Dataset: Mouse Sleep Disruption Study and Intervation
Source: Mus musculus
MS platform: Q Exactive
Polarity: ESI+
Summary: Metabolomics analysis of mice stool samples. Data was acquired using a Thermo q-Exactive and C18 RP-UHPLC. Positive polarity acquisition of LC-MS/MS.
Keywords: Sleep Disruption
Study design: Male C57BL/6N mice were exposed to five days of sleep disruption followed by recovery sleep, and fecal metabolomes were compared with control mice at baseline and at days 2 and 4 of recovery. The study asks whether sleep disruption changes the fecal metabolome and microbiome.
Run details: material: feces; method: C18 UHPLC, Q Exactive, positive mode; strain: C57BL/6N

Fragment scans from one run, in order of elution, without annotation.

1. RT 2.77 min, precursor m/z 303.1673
70.0653 5
81.0701 3
84.0810 6
86.0963 3
93.0698 3
95.0490 3
95.0856 3
107.0491 17
110.0712 3
120.0808 3
124.0757 21
136.0394 28
136.0755 3
137.0424 3
137.0596 9
138.0915 4
154.0500 8
166.0863 4
177.0909 3
180.1019 100
181.1053 13
226.0887 2
243.1488 3
257.1280 11
258.1090 5
281.0327 2
285.1221 3
303.1692 6

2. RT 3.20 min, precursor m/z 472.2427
70.0654 4
84.0808 3
86.0965 6
95.0855 2
107.0855 2
124.0754 6
168.0656 5
173.1327 2
180.1017 100
181.1053 10
303.1694 26
304.1730 5
346.1478 5
347.1598 29
348.1634 6
472.2466 3

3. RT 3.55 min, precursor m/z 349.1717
60.0448 11
67.0545 2
81.0700 3
95.0856 3
109.1012 2
119.0856 2
138.0912 3
180.1018 2
212.1074 2
229.1335 6
240.1020 2
243.1123 9
257.1280 69
258.1315 11
285.1227 100
286.1260 18
317.1492 39
318.1531 8
332.2230 3

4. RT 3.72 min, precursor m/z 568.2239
81.0698 3
107.0852 2
393.2097 35
394.2136 8
411.2202 69
412.2237 19
429.2308 55
430.2345 16
447.2415 39
448.2448 11
465.2527 4
491.1761 8
492.1824 2
509.1868 17
510.1913 4
527.1981 100
528.2012 31
545.2084 17
546.2111 6

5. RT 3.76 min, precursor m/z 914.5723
159.1167 3
199.1481 2
213.1634 4
227.1792 2
241.1954 3
245.1541 3
247.1687 2
313.2155 3
319.2423 3
337.2523 5
353.2472 4
355.2632 100
356.2664 26
371.2579 5
373.2736 89
374.2770 25
391.2840 4
408.3106 9
409.3141 3
413.2660 4
426.3221 2
427.2436 6

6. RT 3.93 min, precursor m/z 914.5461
81.0698 2
107.0855 2
145.1010 2
147.1167 2
159.1168 4
213.1638 4
241.1949 3
245.1526 3
247.1687 2
313.2149 3
319.2426 3
337.2521 5
355.2630 100
356.2662 21
371.2564 4
372.2608 3
373.2735 91
374.2771 19
391.2830 4
408.3106 11
409.3148 2
424.3062 3
425.3072 2
426.3192 4

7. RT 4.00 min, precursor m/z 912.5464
159.1167 4
173.1326 3
175.1478 3
191.1428 4
193.1582 3
213.1635 5
241.1948 3
245.1533 5
271.1688 4
335.2361 8
337.2517 4
353.2474 22
354.2511 5
355.2630 100
356.2664 22
371.2576 14
372.2617 6
373.2735 91
374.2769 20
389.2682 13
391.2834 6
407.2809 5
408.3115 14
409.3140 3
424.3051 7
425.3062 5
426.3194 4
489.3203 5

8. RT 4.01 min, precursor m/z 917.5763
355.2631 5
356.2656 5
357.2693 3
373.2729 4
374.2773 3
411.2520 3
413.2659 36
414.2698 7
429.2610 38
430.2641 9
431.2764 2
511.3024 100
512.3060 25

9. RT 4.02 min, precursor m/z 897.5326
81.0700 4
95.0854 3
105.0699 4
107.0855 3
119.0855 3
121.1012 3
133.1010 4
145.1010 5
147.1166 4
159.1169 8
161.1323 4
173.1325 3
199.1480 4
213.1635 6
227.1787 3
241.1950 4
245.1532 4
319.2409 4
337.2521 7
353.2463 3
354.2499 3
355.2631 100
356.2664 25
371.2584 5
372.2618 3
373.2736 53
374.2766 13
391.2834 4

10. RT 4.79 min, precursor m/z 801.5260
411.2503 100
412.2537 38
413.2656 86
414.2692 17

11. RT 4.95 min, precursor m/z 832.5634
57.0703 2
62.0604 21
71.0857 2
81.0700 2
95.0854 3
109.1011 2
155.0101 4
216.0632 2
268.2629 5
299.2571 100
300.2604 18
369.2776 3
379.2241 4
387.2903 2
422.2660 18
423.2696 4
440.2768 23
441.2801 5

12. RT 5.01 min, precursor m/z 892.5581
72.0810 3
77.8969 3
86.0964 4
91.9259 4
92.9963 3
104.1069 22
107.9667 41
121.1007 3
195.0028 100
222.8728 3
253.7801 3
278.2993 3
287.8445 3
312.0955 3
413.2635 8
415.2828 7
443.2545 7
500.2680 31
501.2733 6
502.3282 7
607.2671 4
